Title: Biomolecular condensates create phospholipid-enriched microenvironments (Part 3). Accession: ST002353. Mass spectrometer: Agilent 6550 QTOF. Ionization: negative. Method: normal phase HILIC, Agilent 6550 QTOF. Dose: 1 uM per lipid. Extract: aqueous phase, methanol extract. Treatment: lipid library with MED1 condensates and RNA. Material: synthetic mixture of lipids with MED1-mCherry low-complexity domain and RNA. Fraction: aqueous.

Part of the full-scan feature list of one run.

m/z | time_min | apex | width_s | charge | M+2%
971.571 | 1.22 | 5.1e4 | 5 | - | -
118.993 | 1.22 | 4.3e4 | 14 | - | -
485.283 | 1.24 | 3.7e6 | 5 | 1 | 5
133.992 | 1.24 | 2.2e6 | 4 | 1 | 4
112.986 | 1.24 | 9.6e5 | 5 | - | -
171.012 | 1.24 | 5.1e5 | 5 | 1 | -
170.997 | 1.24 | 3.3e5 | 5 | - | -
127.981 | 1.24 | 1.9e5 | 5 | - | -
68.996 | 1.24 | 1.6e5 | 5 | - | -
80.965 | 1.24 | 1.2e5 | 4 | - | -
154.064 | 1.24 | 6.8e4 | 6 | - | -
144.992 | 1.24 | 6.4e4 | 5 | - | -
182.980 | 1.24 | 5.3e4 | 4 | - | -
200.003 | 1.24 | 4.7e4 | 5 | - | -
155.071 | 1.24 | 4.4e4 | 6 | - | -
653.298 | 1.24 | 4.2e4 | 4 | - | -
426.083 | 1.25 | 1.6e6 | 5 | 1 | 6
134.895 | 1.25 | 4.0e5 | 99 | - | -
777.372 | 1.25 | 2.9e5 | 6 | 1 | 10
463.099 | 1.25 | 2.5e5 | 5 | 1 | -
200.990 | 1.25 | 2.5e5 | 7 | 1 | 10
349.096 | 1.25 | 6.3e4 | 8 | - | -
135.895 | 1.25 | 5.3e4 | 96 | - | -
433.140 | 1.27 | 1.5e5 | 6 | 1 | -
493.080 | 1.27 | 1.3e5 | 7 | 1 | -
605.155 | 1.27 | 1.2e5 | 4 | - | -
153.869 | 1.27 | 8.7e4 | 12 | - | -
155.866 | 1.27 | 6.3e4 | 12 | - | -
391.008 | 1.27 | 5.9e4 | 5 | - | -
403.066 | 1.29 | 3.0e5 | 18 | 1 | 7
139.004 | 1.29 | 8.8e4 | 21 | - | -
636.276 | 1.29 | 6.1e4 | 6 | - | -
709.299 | 1.29 | 5.6e4 | 7 | 1 | -
962.325 | 1.29 | 4.2e4 | 7 | 1 | -
653.241 | 1.30 | 7.7e4 | 6 | 1 | -
681.268 | 1.30 | 6.3e4 | 7 | 1 | -
903.334 | 1.30 | 5.8e4 | 9 | 1 | 45
608.245 | 1.30 | 5.5e4 | 7 | - | -
946.349 | 1.32 | 6.7e5 | 9 | 1 | 18
625.215 | 1.32 | 7.9e4 | 5 | 1 | -
658.237 | 1.32 | 6.4e4 | 8 | 1 | 40
686.269 | 1.32 | 5.5e4 | 8 | 1 | 39
724.974 | 1.32 | 5.3e4 | 7 | - | -
801.984 | 1.34 | 1.1e6 | 6 | 1 | 11
919.330 | 1.34 | 8.3e5 | 7 | 1 | 47
522.322 | 1.34 | 5.4e4 | 6 | 1 | -
783.994 | 1.34 | 5.2e4 | 5 | - | -
774.964 | 1.35 | 2.3e5 | 8 | 1 | 44
671.266 | 1.35 | 1.0e5 | 8 | 1 | 41
698.286 | 1.35 | 1.0e5 | 6 | 1 | -
495.302 | 1.35 | 6.2e4 | 7 | 1 | -
451.151 | 1.37 | 1.6e5 | 5 | 1 | -
388.156 | 1.39 | 5.7e5 | 6 | 1 | -
233.155 | 1.39 | 1.1e5 | 11 | 1 | -
330.950 | 1.39 | 8.5e4 | 6 | - | -
404.150 | 1.39 | 7.5e4 | 7 | 1 | -
239.129 | 1.39 | 5.6e4 | 20 | - | -
334.001 | 1.40 | 4.8e4 | 9 | - | -
283.265 | 1.42 | 6.6e5 | 5 | 1 | -
319.239 | 1.42 | 2.2e5 | 5 | - | -
390.240 | 1.42 | 2.2e5 | 7 | 1 | -
426.216 | 1.42 | 1.6e5 | 8 | 1 | 37
453.235 | 1.42 | 9.9e4 | 6 | 1 | -
561.488 | 1.42 | 9.6e4 | 3 | - | -
519.251 | 1.42 | 9.1e4 | 7 | 1 | 40
443.200 | 1.42 | 9.0e4 | 6 | 1 | 34
321.238 | 1.42 | 6.9e4 | 4 | - | -
269.065 | 1.42 | 5.0e4 | 7 | - | -
860.534 | 1.42 | 4.9e4 | 8 | 1 | -
352.010 | 1.42 | 4.4e4 | 12 | - | -
281.249 | 1.44 | 4.5e5 | 4 | 1 | -
279.233 | 1.44 | 2.7e5 | 5 | 1 | -
317.224 | 1.44 | 1.8e5 | 4 | - | -
315.210 | 1.44 | 1.3e5 | 5 | - | -
393.277 | 1.44 | 1.1e5 | 9 | 1 | 33
369.982 | 1.44 | 4.8e4 | 6 | - | -
410.222 | 1.45 | 5.8e6 | 8 | 1 | 31
437.241 | 1.45 | 1.8e6 | 8 | 1 | 4
61.988 | 1.45 | 1.4e6 | 12 | - | -
255.234 | 1.45 | 1.1e6 | 5 | 1 | -
242.176 | 1.45 | 2.5e5 | 8 | 1 | -
253.218 | 1.45 | 5.3e4 | 4 | - | -
407.149 | 1.45 | 5.1e4 | 4 | - | -
686.420 | 1.45 | 4.3e4 | 6 | - | -
165.980 | 1.47 | 2.4e6 | 9 | 1 | 8
372.304 | 1.47 | 4.9e5 | 9 | 1 | 35
227.202 | 1.47 | 3.2e5 | 4 | 1 | -
333.219 | 1.47 | 2.0e5 | 5 | 1 | -
297.243 | 1.47 | 8.9e4 | 5 | - | -
278.153 | 1.47 | 8.3e4 | 8 | - | -
353.064 | 1.47 | 6.1e4 | 6 | - | -
299.259 | 1.47 | 5.7e4 | 4 | - | -
341.162 | 1.47 | 4.4e4 | 6 | - | -
331.204 | 1.49 | 1.3e5 | 4 | - | -
335.231 | 1.49 | 1.3e5 | 4 | - | -
404.293 | 1.49 | 1.1e5 | 13 | 1 | -
295.228 | 1.49 | 8.1e4 | 4 | - | -
421.151 | 1.50 | 5.6e5 | 6 | 1 | 38
309.171 | 1.50 | 3.0e5 | 5 | 1 | -
293.177 | 1.50 | 3.0e5 | 4 | 1 | -
269.139 | 1.50 | 1.8e5 | 5 | 1 | -
345.148 | 1.50 | 1.2e5 | 5 | - | -
329.153 | 1.50 | 1.2e5 | 4 | - | -
448.174 | 1.50 | 5.3e4 | 8 | 1 | -
347.147 | 1.50 | 4.2e4 | 4 | - | -
388.298 | 1.52 | 1.4e5 | 6 | 1 | 34
353.198 | 1.52 | 9.8e4 | 7 | - | -
150.002 | 1.52 | 8.5e4 | 6 | - | -
129.024 | 1.52 | 6.5e4 | 8 | - | -
253.145 | 1.54 | 1.1e5 | 5 | - | -
289.122 | 1.54 | 6.9e4 | 6 | - | -
209.155 | 1.54 | 4.2e4 | 5 | - | -
388.189 | 1.55 | 2.3e5 | 5 | 1 | -
352.213 | 1.55 | 2.0e5 | 5 | - | -
413.094 | 1.55 | 9.3e4 | 7 | 1 | -
465.169 | 1.55 | 8.7e4 | 6 | - | -
406.304 | 1.55 | 6.0e4 | 5 | 1 | -
420.287 | 1.55 | 5.2e4 | 10 | - | -
437.142 | 1.55 | 5.2e4 | 6 | - | -
153.005 | 1.57 | 1.8e5 | 6 | - | -
322.969 | 1.57 | 8.0e4 | 6 | - | -
218.939 | 1.59 | 3.1e5 | 5 | - | -
605.155 | 1.59 | 2.4e5 | 15 | 1 | 7
183.067 | 1.59 | 2.1e5 | 6 | 1 | -
220.935 | 1.59 | 1.5e5 | 5 | - | -
289.169 | 1.59 | 6.6e4 | 6 | - | -
323.091 | 1.59 | 4.8e4 | 7 | - | -
324.966 | 1.59 | 4.5e4 | 6 | - | -
370.935 | 1.60 | 4.8e5 | 5 | 1 | 52
313.065 | 1.60 | 2.1e5 | 60 | - | -
363.995 | 1.60 | 1.1e5 | 6 | - | -
307.027 | 1.60 | 7.2e4 | 6 | - | -
384.950 | 1.60 | 6.6e4 | 6 | - | -
397.954 | 1.60 | 5.1e4 | 4 | - | -
365.138 | 1.60 | 4.2e4 | 6 | - | -
627.137 | 1.62 | 4.3e4 | 13 | - | -
186.967 | 1.64 | 2.6e6 | 6 | 1 | 43
34.968 | 1.64 | 6.2e5 | 17 | - | -
59.014 | 1.64 | 3.8e5 | 7 | - | -
36.965 | 1.64 | 3.3e5 | 17 | - | -
611.407 | 1.64 | 2.3e5 | 4 | 1 | 35
211.011 | 1.64 | 2.2e5 | 4 | - | -
234.005 | 1.64 | 2.0e5 | 27 | 1 | -
241.108 | 1.64 | 1.5e5 | 6 | - | -
190.960 | 1.64 | 8.6e4 | 5 | - | -
190.015 | 1.64 | 6.7e4 | 28 | - | -
442.012 | 1.64 | 6.2e4 | 5 | - | -
338.963 | 1.65 | 3.4e6 | 8 | 1 | 47
342.956 | 1.65 | 2.1e5 | 8 | - | -
365.984 | 1.65 | 2.0e5 | 8 | 1 | -
288.013 | 1.65 | 1.9e5 | 5 | - | -
290.011 | 1.65 | 8.3e4 | 5 | - | -
396.021 | 1.67 | 4.4e6 | 4 | 1 | 49
490.959 | 1.67 | 9.1e5 | 4 | 1 | 57
214.989 | 1.67 | 5.0e5 | 4 | - | -
548.017 | 1.67 | 4.3e5 | 4 | 1 | 61
423.039 | 1.67 | 3.5e5 | 4 | - | -
400.015 | 1.67 | 3.0e5 | 4 | - | -
360.044 | 1.67 | 2.1e5 | 4 | - | -
216.986 | 1.67 | 1.6e5 | 4 | - | -
425.035 | 1.67 | 7.1e4 | 3 | - | -
352.980 | 1.67 | 4.4e4 | 4 | - | -
603.059 | 1.69 | 6.2e5 | 4 | 1 | 62
170.083 | 1.69 | 2.8e5 | 5 | - | -
469.019 | 1.69 | 1.1e5 | 3 | - | -
607.052 | 1.69 | 7.8e4 | 4 | - | -
755.055 | 1.70 | 9.0e4 | 3 | - | -
291.086 | 1.72 | 2.4e7 | 51 | 1 | 4
247.093 | 1.72 | 9.9e4 | 25 | - | -
273.073 | 1.72 | 8.5e4 | 20 | - | -
290.099 | 1.72 | 6.3e4 | 31 | - | -
289.268 | 1.72 | 5.6e4 | 6 | - | -
233.078 | 1.72 | 4.4e4 | 58 | - | -
305.099 | 1.74 | 9.7e4 | 42 | - | -
215.067 | 1.75 | 5.0e4 | 60 | - | -
342.002 | 1.80 | 5.4e4 | 66 | - | -
571.165 | 1.82 | 2.0e5 | 6 | 1 | -
863.255 | 1.82 | 1.1e5 | 5 | - | -
198.955 | 1.83 | 7.0e4 | 15 | - | -
330.919 | 1.85 | 2.5e5 | 12 | 1 | 46
258.921 | 1.85 | 1.4e5 | 13 | - | -
329.922 | 1.85 | 5.9e4 | 12 | - | -
231.087 | 1.85 | 5.8e4 | 26 | - | -
311.912 | 1.85 | 5.8e4 | 14 | - | -
312.909 | 1.87 | 2.6e5 | 15 | 1 | 47
276.932 | 1.87 | 5.2e4 | 12 | - | -
232.925 | 1.88 | 5.9e4 | 19 | - | -
336.899 | 1.90 | 1.1e5 | 20 | - | -
165.020 | 1.90 | 1.1e5 | 14 | - | -
286.912 | 1.90 | 1.0e5 | 20 | - | -
288.909 | 1.90 | 5.6e4 | 21 | - | -
208.935 | 1.92 | 2.3e6 | 18 | - | -
210.933 | 1.92 | 8.8e5 | 17 | - | -
209.935 | 1.92 | 2.2e5 | 18 | - | -
211.932 | 1.92 | 8.1e4 | 19 | - | -
212.930 | 1.92 | 6.1e4 | 18 | - | -
172.958 | 1.93 | 1.2e5 | 19 | - | -
263.012 | 1.93 | 5.0e4 | 22 | - | -
261.014 | 1.95 | 1.1e5 | 21 | - | -
351.049 | 1.95 | 7.3e4 | 22 | - | -
369.060 | 1.95 | 6.0e4 | 22 | - | -
326.031 | 1.97 | 3.3e5 | 24 | 1 | -
154.966 | 1.97 | 2.4e5 | 15 | - | -
130.958 | 1.97 | 9.2e4 | 21 | - | -
138.020 | 1.97 | 8.0e4 | 23 | - | -
182.023 | 1.98 | 1.0e5 | 14 | - | -
245.103 | 1.98 | 7.7e4 | 25 | - | -
182.998 | 1.98 | 4.3e4 | 16 | - | -
233.155 | 2.00 | 8.5e4 | 31 | - | -
345.150 | 2.00 | 5.7e4 | 55 | - | -
431.220 | 2.00 | 5.5e4 | 54 | - | -
344.163 | 2.03 | 6.5e4 | 58 | - | -
273.069 | 2.03 | 5.5e4 | 28 | - | -
168.982 | 2.03 | 5.3e4 | 23 | - | -
242.176 | 2.12 | 2.3e5 | 38 | - | -
278.153 | 2.12 | 9.6e4 | 39 | - | -
279.040 | 2.15 | 5.4e4 | 18 | - | -
137.998 | 2.17 | 1.2e5 | 14 | - | -
691.397 | 2.17 | 6.9e4 | 55 | - | -
352.213 | 2.18 | 5.7e4 | 43 | - | -
92.928 | 2.21 | 1.7e5 | 59 | - | -
388.189 | 2.23 | 7.0e4 | 42 | - | -
94.925 | 2.26 | 1.1e5 | 59 | - | -
110.976 | 2.40 | 3.3e5 | 28 | - | -
80.966 | 2.41 | 6.2e5 | 25 | - | -
248.129 | 2.46 | 4.9e4 | 7 | - | -
388.015 | 2.48 | 9.1e4 | 6 | 1 | -
384.021 | 2.50 | 1.3e6 | 6 | 1 | 50
571.165 | 2.50 | 1.5e5 | 13 | 1 | 17
152.003 | 2.50 | 1.2e5 | 14 | - | -
153.006 | 2.50 | 5.3e4 | 7 | - | -
249.081 | 2.50 | 4.8e4 | 10 | - | -
449.150 | 2.50 | 4.6e4 | 11 | - | -
196.029 | 2.50 | 4.3e4 | 13 | - | -
447.134 | 2.51 | 2.2e5 | 14 | 1 | -
382.005 | 2.53 | 1.1e5 | 7 | 1 | -
276.137 | 2.53 | 7.6e4 | 5 | - | -
154.019 | 2.53 | 5.4e4 | 18 | - | -
127.017 | 2.54 | 1.3e5 | 21 | - | -
311.154 | 2.56 | 2.1e5 | 5 | - | -
129.015 | 2.56 | 4.7e4 | 23 | - | -
511.183 | 2.60 | 8.9e4 | 18 | 1 | -
497.168 | 2.61 | 1.1e6 | 18 | 1 | 12
315.041 | 2.63 | 2.5e5 | 149 | 1 | -
483.152 | 2.63 | 2.2e5 | 18 | 1 | 13
365.222 | 2.63 | 8.0e4 | 5 | - | -
469.136 | 2.63 | 5.9e4 | 18 | - | -
427.031 | 2.63 | 4.9e4 | 19 | - | -
343.996 | 2.65 | 1.0e6 | 54 | 1 | 3
335.048 | 2.65 | 1.9e5 | 14 | 1 | -
519.149 | 2.65 | 1.5e5 | 15 | 1 | -
184.008 | 2.65 | 9.3e4 | 13 | - | -
182.980 | 2.65 | 9.0e4 | 13 | - | -
342.003 | 2.65 | 6.7e4 | 33 | - | -
184.996 | 2.66 | 1.5e6 | 10 | 1 | 8
403.067 | 2.66 | 5.9e5 | 8 | 1 | -
192.052 | 2.66 | 2.7e5 | 10 | - | -
166.985 | 2.66 | 1.6e5 | 12 | - | -
133.087 | 2.66 | 1.3e5 | 14 | - | -
91.040 | 2.66 | 1.0e5 | 13 | - | -
286.970 | 2.66 | 9.0e4 | 10 | - | -
173.057 | 2.66 | 6.8e4 | 7 | - | -
205.072 | 2.66 | 6.5e4 | 11 | - | -
121.033 | 2.66 | 5.9e4 | 9 | - | -
417.081 | 2.68 | 2.6e5 | 4 | - | -
124.992 | 2.68 | 1.8e5 | 15 | - | -
136.892 | 2.68 | 1.5e5 | 98 | - | -
739.224 | 2.68 | 1.3e5 | 5 | - | -
387.070 | 2.68 | 9.0e4 | 4 | - | -
94.981 | 2.68 | 7.9e4 | 13 | - | -
863.255 | 2.68 | 7.7e4 | 5 | - | -
135.030 | 2.68 | 4.9e4 | 13 | - | -
188.982 | 2.69 | 1.9e5 | 8 | - | -
138.985 | 2.69 | 1.5e5 | 9 | - | -
220.988 | 2.69 | 1.1e5 | 6 | - | -
270.986 | 2.69 | 6.4e4 | 4 | - | -
252.997 | 2.69 | 6.2e4 | 6 | - | -
238.980 | 2.69 | 5.4e4 | 7 | - | -
230.966 | 2.69 | 4.7e4 | 7 | - | -
302.993 | 2.69 | 4.3e4 | 6 | - | -
248.081 | 2.71 | 8.4e5 | 9 | 2 | -
789.258 | 2.71 | 3.8e5 | 6 | 1 | -
241.073 | 2.71 | 1.6e5 | 10 | - | -
255.088 | 2.71 | 7.5e4 | 12 | - | -
103.004 | 2.71 | 5.1e4 | 14 | - | -
119.035 | 2.71 | 4.8e4 | 19 | - | -
249.081 | 2.73 | 1.0e5 | 4 | - | -
89.025 | 2.74 | 1.0e5 | 15 | - | -
234.005 | 2.78 | 1.6e5 | 58 | - | -
417.072 | 2.78 | 6.7e4 | 70 | - | -
130.957 | 2.81 | 7.8e4 | 27 | - | -
190.016 | 2.83 | 5.7e4 | 55 | - | -
277.056 | 2.88 | 1.1e5 | 29 | - | -
424.061 | 2.89 | 4.8e4 | 15 | - | -
402.083 | 2.93 | 9.7e5 | 15 | 1 | 6
109.992 | 2.94 | 1.7e5 | 16 | - | -
347.002 | 3.02 | 4.7e4 | 42 | - | -
639.090 | 3.04 | 6.1e4 | 76 | - | -
391.009 | 3.08 | 4.8e5 | 318 | - | -
105.019 | 3.08 | 7.6e4 | 17 | - | -
112.986 | 3.12 | 3.5e5 | 422 | - | -
155.002 | 3.12 | 5.4e4 | 59 | - | -
289.278 | 3.12 | 4.4e4 | 9 | - | -
392.010 | 3.16 | 1.2e5 | 313 | - | -
162.983 | 3.16 | 5.5e4 | 397 | - | -
61.988 | 3.17 | 4.9e4 | 211 | - | -
144.997 | 3.21 | 8.7e4 | 30 | - | -
68.996 | 3.36 | 7.2e4 | 407 | - | -
194.991 | 3.39 | 4.9e4 | 54 | - | -
332.174 | 3.41 | 4.5e4 | 71 | - | -
116.929 | 3.55 | 1.3e5 | 144 | - | -
94.991 | 3.57 | 3.0e5 | 17 | - | -
289.280 | 3.69 | 5.7e4 | 9 | - | -
125.001 | 3.75 | 1.1e6 | 15 | - | -
289.273 | 3.87 | 5.9e4 | 16 | - | -
294.091 | 3.88 | 7.4e4 | 327 | - | -
273.073 | 3.94 | 8.0e4 | 327 | - | -
445.075 | 3.94 | 5.1e4 | 37 | - | -
152.987 | 3.95 | 6.4e5 | 38 | - | -
112.938 | 4.05 | 2.7e5 | 26 | - | -
405.027 | 4.12 | 6.3e4 | 30 | - | -
473.033 | 4.32 | 5.5e4 | 100 | - | -
123.044 | 4.40 | 1.8e5 | 189 | - | -
292.087 | 4.43 | 4.6e6 | 326 | 1 | -
194.050 | 4.63 | 4.5e5 | 19 | 1 | -
486.139 | 4.63 | 1.5e5 | 18 | 1 | -
145.540 | 4.70 | 1.3e5 | 187 | - | -
145.039 | 4.89 | 1.3e6 | 155 | - | -
152.987 | 5.56 | 7.5e5 | 20 | 1 | -
445.076 | 5.56 | 7.1e4 | 21 | - | -
405.026 | 5.69 | 4.5e4 | 75 | - | -
112.937 | 5.74 | 1.2e5 | 81 | - | -
138.983 | 6.07 | 6.6e4 | 46 | - | -
170.082 | 6.08 | 4.5e4 | 166 | - | -
144.995 | 6.17 | 6.0e4 | 219 | - | -
241.109 | 6.40 | 5.7e4 | 271 | - | -
289.273 | 6.47 | 5.0e4 | 7 | - | -
605.156 | 6.81 | 3.6e5 | 309 | - | -
606.158 | 6.88 | 8.5e4 | 308 | - | -
289.273 | 6.90 | 5.1e4 | 25 | - | -
335.048 | 7.16 | 1.5e6 | 18 | 1 | 2
315.042 | 7.16 | 4.1e5 | 84 | 1 | -
649.118 | 7.16 | 4.3e4 | 16 | - | -
161.021 | 7.18 | 3.2e5 | 18 | - | -
147.030 | 7.39 | 5.5e4 | 12 | - | -
171.067 | 7.52 | 3.3e5 | 15 | 1 | -
919.227 | 7.56 | 6.8e4 | 53 | 1 | -
551.066 | 7.61 | 4.7e4 | 10 | - | -
146.010 | 7.66 | 4.4e4 | 10 | - | -
351.050 | 7.67 | 2.4e5 | 119 | 1 | -
187.063 | 7.67 | 5.9e4 | 18 | - | -
369.060 | 7.69 | 2.0e5 | 115 | 1 | -
333.039 | 7.82 | 6.0e4 | 114 | - | -
187.097 | 7.86 | 6.4e4 | 10 | - | -
627.137 | 7.86 | 4.3e4 | 74 | - | -
193.087 | 7.87 | 4.4e4 | 169 | - | -
192.088 | 7.89 | 2.4e5 | 10 | - | -
248.082 | 7.92 | 5.0e4 | 38 | - | -
170.082 | 7.96 | 7.2e4 | 56 | - | -
117.020 | 7.97 | 1.3e5 | 9 | - | -
313.065 | 8.05 | 2.5e5 | 76 | 1 | -
174.041 | 8.09 | 6.3e5 | 16 | 1 | -
116.035 | 8.09 | 5.7e4 | 17 | - | -
171.067 | 8.10 | 5.2e5 | 30 | 1 | -
127.077 | 8.10 | 6.4e4 | 28 | - | -
160.026 | 8.14 | 8.6e5 | 15 | - | -
191.056 | 8.17 | 5.2e4 | 11 | - | -
133.015 | 8.20 | 2.8e6 | 13 | 1 | 1
115.004 | 8.20 | 1.1e5 | 14 | - | -
314.968 | 8.22 | 4.2e4 | 10 | - | -
236.988 | 8.24 | 2.4e5 | 14 | 1 | 8
235.992 | 8.24 | 6.9e4 | 14 | - | -
272.089 | 8.32 | 2.9e5 | 14 | - | -
194.906 | 8.32 | 1.7e5 | 61 | - | -
288.950 | 8.32 | 1.7e5 | 13 | - | -
147.030 | 8.32 | 6.4e4 | 9 | - | -
273.087 | 8.32 | 4.4e4 | 9 | - | -
319.115 | 8.34 | 3.4e5 | 14 | 1 | -
88.988 | 8.34 | 2.8e5 | 14 | - | -
176.057 | 8.34 | 1.2e5 | 11 | - | -
373.009 | 8.34 | 6.6e4 | 34 | - | -
370.868 | 8.34 | 5.6e4 | 20 | - | -
287.953 | 8.34 | 4.5e4 | 13 | - | -
336.898 | 8.35 | 4.2e4 | 26 | - | -
389.005 | 8.37 | 4.5e5 | 30 | 1 | -
190.036 | 8.38 | 1.3e6 | 7 | 1 | 1
172.025 | 8.38 | 4.4e4 | 7 | - | -
117.020 | 8.43 | 1.2e5 | 36 | - | -
389.051 | 8.45 | 3.2e6 | 17 | 1 | 6
288.003 | 8.45 | 8.0e4 | 11 | 1 | -
467.027 | 8.48 | 8.3e4 | 16 | 1 | 18
449.017 | 8.48 | 5.4e4 | 18 | 1 | 21
370.055 | 8.48 | 5.2e4 | 12 | 1 | -
194.927 | 8.53 | 4.8e5 | 13 | - | -
176.935 | 8.53 | 2.5e5 | 50 | - | -
175.938 | 8.53 | 1.7e5 | 50 | - | -
323.022 | 8.53 | 5.8e4 | 59 | 1 | -
196.923 | 8.53 | 4.5e4 | 13 | - | -
174.938 | 8.55 | 3.1e6 | 48 | - | -
1033.988 | 8.55 | 4.3e5 | 400 | - | -
